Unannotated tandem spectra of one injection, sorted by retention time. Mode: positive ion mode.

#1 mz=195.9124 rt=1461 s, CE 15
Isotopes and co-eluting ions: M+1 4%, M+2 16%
[156.9614]=100
[154.2023]=56
[140.9459]=76
[138.9555]=68
[138.9483]=76
[136.0444]=88
[118.9448]=60

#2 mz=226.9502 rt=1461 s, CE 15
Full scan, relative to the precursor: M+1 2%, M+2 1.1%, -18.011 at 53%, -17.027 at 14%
[199.1482]=35
[195.9123]=15
[190.9327]=80
[171.8601]=17
[156.8928]=84
[150.9151]=47
[149.9054]=100
[148.9244]=16
[136.9062]=21
[134.9002]=30
[133.9028]=18
[132.9047]=88
[130.9077]=27
[130.8977]=27

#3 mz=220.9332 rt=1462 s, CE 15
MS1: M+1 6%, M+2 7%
[208.1654]=24
[180.8950]=15
[169.9341]=37
[167.9225]=39
[165.0683]=25
[160.9300]=18
[152.9186]=15
[151.9242]=17
[151.9190]=100
[150.9094]=16
[149.9268]=24
[134.0341]=21
[132.9013]=47
[131.9164]=24
[130.9102]=26
[122.9393]=71
[111.8937]=19
[107.0485]=18

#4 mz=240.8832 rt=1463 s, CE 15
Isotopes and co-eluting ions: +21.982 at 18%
[207.8789]=21
[206.8172]=35
[204.9044]=34
[204.7855]=25
[197.8766]=32
[191.8702]=49
[190.8692]=21
[178.8900]=20
[177.9019]=42
[174.1318]=24
[172.8630]=45
[167.9389]=100
[162.9130]=39
[160.8797]=34
[155.8556]=22
[152.9010]=35
[151.9218]=81
[132.9031]=28
[129.0727]=27
[115.1467]=31
[113.9641]=54
[100.1137]=38

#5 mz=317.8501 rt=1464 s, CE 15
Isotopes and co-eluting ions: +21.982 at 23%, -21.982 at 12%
[302.7957]=32
[294.8456]=41
[285.9998]=32
[271.8368]=36
[270.7922]=25
[262.8558]=81
[255.8063]=37
[251.8427]=64
[248.8750]=24
[244.8439]=27
[234.8431]=29
[233.8341]=44
[221.8311]=63
[218.8635]=24
[218.8526]=39
[215.8204]=31
[213.2365]=44
[212.8837]=27
[212.8753]=100
[209.8724]=41
[206.8245]=25
[200.8711]=29
[187.8911]=36
[185.1986]=59
[178.1002]=42
[160.8868]=25
[159.8710]=25
[147.8609]=25
[122.9966]=29
[116.1409]=42

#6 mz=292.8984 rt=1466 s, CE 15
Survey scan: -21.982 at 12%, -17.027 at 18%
[285.7781]=54
[276.9044]=69
[273.8824]=74
[259.8996]=38
[252.9716]=64
[240.8889]=54
[236.8715]=46
[234.8990]=38
[234.8448]=38
[233.8306]=79
[232.8287]=59
[231.8513]=46
[230.0919]=44
[228.8973]=51
[227.8833]=43
[225.8873]=69
[223.1262]=41
[215.0954]=77
[212.8845]=85
[210.8800]=51
[209.8771]=48
[209.8697]=62
[208.8853]=49
[204.8636]=100
[199.8361]=62
[193.1218]=51
[186.8798]=87
[156.9126]=51
[153.0239]=90
[141.9704]=59
[139.9084]=38
[134.9067]=51
[119.0870]=74
[119.0202]=51
[116.9318]=100
[105.0723]=46

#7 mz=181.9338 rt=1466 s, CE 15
[122.9473]=100

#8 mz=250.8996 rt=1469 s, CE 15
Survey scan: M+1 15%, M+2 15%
[246.7506]=25
[214.9275]=11
[214.8235]=11
[210.9040]=16
[202.9288]=13
[184.8717]=20
[182.9433]=16
[180.9053]=17
[166.9109]=11
[161.9076]=19
[158.8905]=17
[151.9229]=11
[149.9112]=27
[148.9250]=26
[148.9102]=11
[137.0956]=14
[133.9133]=14
[132.9052]=100
[127.9468]=23
[116.9051]=12
[111.8914]=13

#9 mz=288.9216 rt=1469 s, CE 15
[273.9963]=20
[269.9134]=17
[249.0953]=17
[246.8914]=20
[242.8784]=21
[242.8410]=30
[232.8248]=21
[228.8787]=20
[224.9041]=23
[222.8471]=21
[220.8809]=29
[219.9108]=32
[213.8849]=28
[211.9399]=41
[211.9242]=18
[210.9149]=17
[210.8683]=31
[209.9388]=18
[204.8316]=22
[202.9195]=21
[202.8354]=33
[201.9586]=27
[201.0458]=27
[196.8852]=38
[192.8728]=22
[188.8390]=20
[188.0968]=48
[172.8984]=17
[172.8610]=100
[171.8616]=17
[140.9596]=18
[133.9008]=22
[128.8715]=43
[128.8652]=29
[128.0422]=21
[113.8686]=16

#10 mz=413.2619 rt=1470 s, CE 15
[413.2629]=80
[379.8810]=38
[379.7828]=55
[375.8246]=35
[373.8105]=28
[367.0859]=32
[352.7721]=33
[337.7632]=43
[335.7812]=32
[334.8097]=35
[334.7978]=33
[329.8052]=38
[301.1459]=30
[290.8014]=35
[283.8195]=88
[281.7950]=40
[265.8043]=45
[264.8286]=32
[264.8046]=50
[262.8697]=52
[259.7610]=47
[250.8638]=25
[249.8359]=100
[248.9398]=40
[248.8214]=25
[248.8113]=53
[242.0139]=28
[234.8363]=40
[210.0920]=93
[205.8344]=46
[189.8439]=25
[189.0192]=27
[158.8684]=47
[147.0106]=38
[141.9020]=38
[140.0672]=43

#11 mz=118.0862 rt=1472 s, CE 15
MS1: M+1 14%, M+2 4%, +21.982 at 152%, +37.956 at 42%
[104.4379]=100

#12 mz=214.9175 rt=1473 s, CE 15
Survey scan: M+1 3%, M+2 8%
[203.0844]=42
[197.0782]=100
[156.8584]=47
[151.9156]=47
[133.9150]=91
[132.9053]=35
[124.9172]=49

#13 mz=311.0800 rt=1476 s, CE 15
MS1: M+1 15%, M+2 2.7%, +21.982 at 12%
[269.9170]=10
[268.9031]=6
[250.8961]=13
[247.8895]=10
[246.8957]=9
[244.2779]=8
[242.8250]=5
[242.0867]=6
[236.8648]=5
[234.8442]=6
[233.8404]=5
[227.9575]=6
[220.2679]=7
[214.7782]=10
[211.8779]=9
[211.8701]=30
[210.8725]=54
[210.0646]=7
[209.8761]=92
[209.8703]=100
[206.8719]=5
[205.8375]=8
[200.8916]=6
[194.8739]=7
[192.8667]=5
[190.9000]=8
[189.8735]=5
[187.8791]=5
[187.8349]=12
[187.8252]=5
[186.8321]=5
[170.8687]=7
[144.9351]=5
[134.9036]=5
[127.8858]=7
[108.0458]=9

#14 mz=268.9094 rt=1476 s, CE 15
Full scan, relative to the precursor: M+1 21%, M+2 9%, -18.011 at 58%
[259.7787]=82
[252.9427]=31
[236.8979]=100
[230.8788]=47
[228.8906]=71
[218.8657]=76
[212.8774]=96
[212.8702]=42
[210.8950]=51
[210.8835]=87
[210.8764]=71
[210.1062]=33
[209.8698]=67
[208.1164]=56
[205.8625]=47
[202.8335]=78
[198.9359]=60
[195.8710]=44
[193.8605]=44
[192.8729]=80
[192.8667]=69
[180.9200]=47
[178.8684]=42
[176.9168]=33
[172.0879]=42
[171.8569]=38
[160.9176]=36
[156.1884]=49
[140.9556]=71
[138.9158]=56
[136.9062]=37
[121.0796]=40
[113.8674]=51
[102.9554]=93

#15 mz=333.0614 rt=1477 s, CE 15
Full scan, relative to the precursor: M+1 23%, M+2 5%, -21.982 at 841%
[329.1154]=21
[324.1546]=52
[315.8001]=23
[303.1669]=28
[292.8336]=18
[290.8546]=17
[285.8539]=13
[272.8416]=13
[271.8463]=17
[270.8392]=25
[267.2963]=38
[256.8560]=14
[255.8761]=18
[255.8441]=15
[252.8429]=16
[249.8793]=13
[249.8317]=100
[235.8327]=15
[232.8380]=32
[232.8299]=15
[221.8754]=15
[198.9082]=12
[196.8890]=12
[196.8473]=33
[195.8251]=16
[191.1091]=20
[190.8525]=12
[190.8294]=23
[189.0354]=14
[180.8581]=14
[173.8402]=12
[152.9036]=12
[144.9260]=13
[141.9201]=17
[140.9529]=31
[112.9051]=19

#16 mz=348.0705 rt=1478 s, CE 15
[335.7935]=20
[309.8203]=22
[309.8012]=45
[302.8215]=21
[292.8424]=19
[289.8456]=62
[288.8418]=23
[287.8591]=22
[286.8693]=29
[278.8582]=25
[277.8081]=35
[269.8321]=19
[267.8280]=34
[266.8372]=31
[266.7748]=19
[264.8685]=27
[263.8664]=34
[260.8031]=23
[259.7996]=21
[253.8594]=30
[253.1010]=28
[252.0978]=21
[250.8283]=24
[248.8929]=25
[248.8433]=20
[248.8331]=34
[245.7902]=29
[243.9266]=76
[214.8582]=21
[205.8302]=35
[204.8347]=100
[201.8296]=28
[190.8505]=30
[138.9365]=27
[136.0674]=92
[119.0383]=46

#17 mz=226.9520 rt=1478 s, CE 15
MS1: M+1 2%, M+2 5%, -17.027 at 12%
[208.9461]=31
[194.9209]=25
[194.9117]=22
[190.9425]=31
[190.9320]=20
[182.9981]=24
[180.8946]=17
[167.9195]=41
[167.9135]=14
[160.1920]=16
[156.8895]=19
[150.9151]=28
[149.9054]=100
[148.9207]=16
[146.9736]=25
[138.9132]=20
[132.9080]=60
[132.9033]=68

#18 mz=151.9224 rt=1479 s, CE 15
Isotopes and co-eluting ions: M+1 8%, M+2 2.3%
[137.6591]=94
[134.9391]=100
[114.8964]=72
[110.1231]=59

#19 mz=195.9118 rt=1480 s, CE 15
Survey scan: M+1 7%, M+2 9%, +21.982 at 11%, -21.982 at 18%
[157.8947]=58
[156.9747]=26
[153.9079]=49
[151.1097]=75
[138.9601]=66
[138.9544]=68
[136.9856]=40
[132.9066]=32
[122.9701]=77
[120.9525]=100
[101.9241]=66

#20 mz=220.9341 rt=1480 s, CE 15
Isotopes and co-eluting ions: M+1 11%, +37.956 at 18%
[218.1015]=10
[207.0360]=10
[206.0618]=15
[156.8858]=11
[153.9214]=9
[151.9199]=21
[150.9151]=19
[150.1022]=12
[147.9134]=10
[142.0117]=10
[141.0137]=10
[136.9330]=9
[134.9122]=23
[134.9010]=11
[133.9128]=100
[132.9044]=22
[128.9119]=10
[111.8938]=13

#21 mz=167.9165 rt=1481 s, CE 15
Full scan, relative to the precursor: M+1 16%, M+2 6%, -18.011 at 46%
[140.9687]=73
[133.9104]=100

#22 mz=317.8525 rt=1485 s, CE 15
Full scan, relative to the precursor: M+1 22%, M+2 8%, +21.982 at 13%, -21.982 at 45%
[290.8942]=20
[277.0916]=21
[261.8224]=27
[259.0712]=25
[254.8752]=26
[247.1637]=25
[239.8173]=33
[237.8144]=19
[236.8771]=28
[234.8377]=25
[233.8329]=26
[232.8258]=67
[227.9131]=60
[218.8660]=35
[215.8237]=30
[214.8824]=20
[212.8609]=38
[211.8703]=23
[209.8342]=19
[208.8483]=21
[199.8335]=20
[193.0126]=21
[188.9874]=19
[188.8631]=20
[188.1055]=41
[181.0994]=30
[180.8922]=20
[172.8674]=20
[159.8738]=37
[153.8796]=20
[152.9038]=21
[150.9191]=25
[135.0535]=64
[132.9046]=26
[128.8943]=65
[107.0868]=100

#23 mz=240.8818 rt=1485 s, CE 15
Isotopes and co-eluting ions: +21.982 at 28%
[205.8817]=100
[196.8541]=76
[184.8792]=55
[181.0436]=62
[178.9652]=72
[157.8864]=79
[157.0473]=79
[130.8977]=55
[120.9521]=72
[116.8735]=72

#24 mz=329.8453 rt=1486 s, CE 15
[324.2411]=42
[315.8742]=44
[290.8474]=27
[288.8452]=24
[287.8494]=57
[286.8792]=25
[285.8560]=32
[285.8486]=32
[260.8965]=27
[257.9020]=28
[250.8452]=41
[250.8401]=26
[250.8320]=32
[249.8328]=100
[248.8908]=37
[242.8528]=33
[241.8421]=28
[235.8598]=35
[235.8541]=36
[233.8340]=34
[218.9575]=34
[217.8383]=24
[212.8768]=33
[210.1342]=65
[198.8647]=29
[196.8358]=30
[196.8051]=30
[194.8721]=56
[192.9391]=34
[172.8655]=24
[172.8605]=23
[169.8641]=30
[146.9383]=29
[132.8957]=33
[128.9547]=42
[113.8839]=41

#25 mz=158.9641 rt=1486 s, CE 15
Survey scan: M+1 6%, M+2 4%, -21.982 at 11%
[116.9289]=100

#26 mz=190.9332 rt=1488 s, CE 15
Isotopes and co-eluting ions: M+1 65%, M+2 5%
[171.9147]=8
[150.9142]=61
[148.0753]=16
[135.0459]=11
[133.9041]=9
[133.8941]=9
[133.0822]=8
[133.0268]=11
[132.9044]=100
[130.9053]=9
[123.0997]=13
[114.9466]=9
[108.9606]=8
[108.0541]=11
[105.9165]=8

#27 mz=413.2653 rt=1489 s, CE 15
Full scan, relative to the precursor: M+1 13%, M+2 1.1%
[413.2623]=31
[396.2842]=43
[368.7652]=39
[355.7653]=24
[346.8146]=25
[336.8140]=24
[336.7853]=31
[331.1724]=33
[327.8102]=24
[325.7957]=25
[315.8135]=28
[311.8278]=32
[302.8622]=26
[300.8641]=29
[298.8031]=31
[294.8535]=33
[285.8375]=33
[284.9338]=24
[280.8221]=24
[278.8229]=28
[264.8172]=33
[263.8410]=32
[260.8483]=39
[258.9093]=35
[253.3133]=24
[249.8320]=26
[240.8759]=32
[238.8604]=26
[235.8706]=26
[226.8832]=39
[210.8615]=57
[204.8374]=100
[204.8294]=25
[204.0522]=36
[169.9873]=56
[136.0653]=72

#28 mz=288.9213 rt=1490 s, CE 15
[274.8578]=13
[251.9053]=21
[247.8389]=15
[246.9002]=14
[243.0216]=13
[233.9009]=22
[231.8798]=15
[231.8597]=18
[230.8507]=14
[228.8875]=21
[218.8687]=13
[218.8458]=19
[212.8697]=37
[211.8768]=18
[210.8821]=21
[210.8767]=100
[210.8671]=42
[207.8384]=13
[207.2209]=29
[202.8958]=30
[193.8646]=55
[192.8804]=18
[188.8180]=20
[174.9016]=45
[172.8602]=16
[171.8598]=35
[158.9274]=15
[144.8671]=13
[140.9169]=13
[132.9081]=24
[132.9036]=15
[128.8773]=13
[118.9214]=29
[117.9296]=13
[116.9766]=24
[113.8652]=18

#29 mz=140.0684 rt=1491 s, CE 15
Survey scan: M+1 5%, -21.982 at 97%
[137.3405]=100
[127.4538]=72
[115.1807]=39
[113.2425]=42
[103.0293]=50

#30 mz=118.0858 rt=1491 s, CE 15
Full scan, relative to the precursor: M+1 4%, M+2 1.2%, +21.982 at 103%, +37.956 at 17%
[113.7652]=100
[102.3924]=72

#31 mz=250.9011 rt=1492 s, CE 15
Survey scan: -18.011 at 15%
[248.8304]=22
[218.9330]=36
[216.9007]=38
[214.8385]=31
[186.8765]=24
[184.9311]=36
[172.8584]=24
[169.9123]=42
[155.0272]=23
[152.9237]=39
[151.9265]=27
[151.9225]=100
[150.9014]=24
[142.9138]=45
[140.9168]=28
[133.9141]=31
[133.9079]=21
[133.0641]=38
[132.9051]=88
[117.1361]=21

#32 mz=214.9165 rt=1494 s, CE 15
[183.0324]=52
[159.1197]=48
[150.9158]=100
[141.1785]=48
[115.0535]=52

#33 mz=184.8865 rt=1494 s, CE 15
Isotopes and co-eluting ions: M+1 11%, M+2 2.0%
[156.9642]=47
[139.7866]=44
[132.9033]=49
[121.2730]=100
[115.0562]=47

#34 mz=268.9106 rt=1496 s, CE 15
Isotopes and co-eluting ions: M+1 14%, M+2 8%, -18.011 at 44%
[265.7978]=27
[244.9020]=25
[228.8944]=18
[212.8692]=56
[210.8915]=15
[210.8800]=100
[208.8889]=15
[208.0401]=13
[207.8780]=34
[207.8572]=15
[207.8398]=21
[206.9794]=14
[206.9042]=32
[204.9086]=26
[204.8794]=26
[202.8915]=16
[200.9291]=29
[198.9287]=21
[192.8699]=19
[191.8529]=34
[189.8581]=14
[187.8563]=20
[181.9449]=25
[172.1669]=13
[160.9218]=28
[156.8861]=34
[151.8684]=21
[141.9057]=19
[135.0006]=14
[127.1221]=19

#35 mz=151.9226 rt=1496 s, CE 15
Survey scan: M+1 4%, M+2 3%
[143.1176]=100
[141.0534]=31
[134.9417]=42
[123.1373]=40
[123.1045]=33

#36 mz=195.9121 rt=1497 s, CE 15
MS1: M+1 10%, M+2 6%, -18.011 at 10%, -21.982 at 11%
[170.0955]=39
[158.9704]=53
[156.9580]=35
[150.9655]=78
[150.9131]=76
[140.9623]=92
[136.0445]=29
[133.9129]=37
[132.9053]=100
[128.0606]=31
[116.9335]=72

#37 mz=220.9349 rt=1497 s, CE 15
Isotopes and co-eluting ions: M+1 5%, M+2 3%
[208.0858]=27
[207.0298]=32
[206.8991]=27
[188.8602]=27
[165.9227]=32
[156.0897]=19
[151.9246]=45
[151.9189]=32
[150.9131]=25
[135.9070]=20
[133.9116]=100
[132.8981]=27
[128.0627]=30
[120.8836]=62

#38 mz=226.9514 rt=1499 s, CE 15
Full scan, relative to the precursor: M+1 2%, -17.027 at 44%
[198.0334]=25
[193.9111]=23
[185.9133]=27
[167.9201]=12
[165.9120]=15
[164.0545]=15
[159.0521]=12
[156.8919]=59
[149.9087]=41
[144.9305]=47
[142.9138]=14
[134.9443]=19
[134.9010]=32
[132.9034]=100
[130.0932]=33
[128.8926]=11
[112.8990]=15
[106.0694]=35

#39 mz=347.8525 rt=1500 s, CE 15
[331.8012]=35
[309.7975]=31
[290.7990]=36
[276.8967]=82
[270.8463]=59
[269.8502]=26
[268.8349]=24
[266.8382]=52
[258.8360]=24
[251.8543]=29
[251.8297]=26
[249.8396]=25
[248.8269]=85
[247.8133]=42
[240.8777]=26
[238.8435]=26
[237.8683]=22
[233.9677]=27
[229.8637]=31
[226.2072]=26
[222.8452]=40
[221.0221]=29
[209.8734]=26
[206.8309]=26
[205.8948]=30
[204.8316]=100
[189.8736]=22
[187.8568]=25
[173.8535]=28
[162.8740]=22
[156.8913]=40
[136.0661]=39
[136.0594]=75
[132.9046]=35
[130.9129]=26
[111.8674]=27

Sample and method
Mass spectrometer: Waters SYNAPT G2-S
